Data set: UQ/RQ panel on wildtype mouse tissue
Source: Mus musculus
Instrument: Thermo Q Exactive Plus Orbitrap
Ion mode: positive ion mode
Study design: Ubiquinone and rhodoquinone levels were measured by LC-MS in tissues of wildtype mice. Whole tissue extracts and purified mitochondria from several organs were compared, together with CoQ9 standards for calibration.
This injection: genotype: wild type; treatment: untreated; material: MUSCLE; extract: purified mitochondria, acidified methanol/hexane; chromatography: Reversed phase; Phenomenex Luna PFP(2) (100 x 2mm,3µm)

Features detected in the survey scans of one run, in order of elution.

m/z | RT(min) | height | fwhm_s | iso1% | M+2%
959.754 | 5.33 | 1.5e4 | 10 | - | -
779.724 | 5.33 | 1.3e4 | 9 | - | -
812.516 | 5.33 | 1.3e4 | 13 | - | -
878.756 | 5.34 | 3.7e4 | 14 | - | -
792.589 | 5.34 | 2.7e4 | 7 | - | -
848.771 | 5.34 | 2.5e4 | 17 | - | -
661.494 | 5.34 | 2.0e4 | 7 | - | -
859.690 | 5.34 | 1.8e4 | 9 | - | -
612.506 | 5.34 | 1.8e4 | 58 | - | -
719.548 | 5.34 | 1.6e4 | 13 | - | -
608.583 | 5.34 | 1.3e4 | 5 | - | -
803.627 | 5.34 | 1.3e4 | 4 | - | -
986.274 | 5.34 | 1.2e4 | 31 | - | -
840.704 | 5.35 | 4.9e4 | 16 | - | -
680.653 | 5.35 | 3.5e4 | 16 | - | -
720.688 | 5.35 | 3.2e4 | 8 | - | -
748.710 | 5.35 | 2.7e4 | 33 | 50 | 90
798.704 | 5.35 | 2.4e4 | 10 | - | -
810.548 | 5.35 | 2.4e4 | 18 | - | -
736.664 | 5.35 | 2.3e4 | 7 | - | -
808.726 | 5.35 | 2.3e4 | 12 | - | -
629.501 | 5.35 | 2.3e4 | 71 | - | -
806.740 | 5.35 | 2.0e4 | 6 | - | -
649.437 | 5.35 | 1.9e4 | 4 | - | -
776.736 | 5.35 | 1.9e4 | 31 | - | -
790.722 | 5.35 | 1.7e4 | 7 | - | -
850.764 | 5.35 | 1.7e4 | 10 | - | -
700.557 | 5.35 | 1.7e4 | 15 | - | -
684.526 | 5.35 | 1.3e4 | 4 | - | -
705.668 | 5.35 | 1.3e4 | 7 | - | -
705.520 | 5.35 | 1.2e4 | 9 | - | -
740.660 | 5.35 | 1.2e4 | 10 | - | -
621.443 | 5.36 | 4.2e4 | 277 | - | -
616.466 | 5.36 | 3.5e4 | 298 | - | -
642.510 | 5.36 | 3.2e4 | 71 | - | -
958.759 | 5.36 | 2.2e4 | 5 | - | -
640.664 | 5.36 | 1.5e4 | 10 | - | -
879.598 | 5.36 | 1.4e4 | 12 | - | -
756.659 | 5.36 | 1.3e4 | 7 | - | -
804.741 | 5.36 | 1.3e4 | 18 | - | -
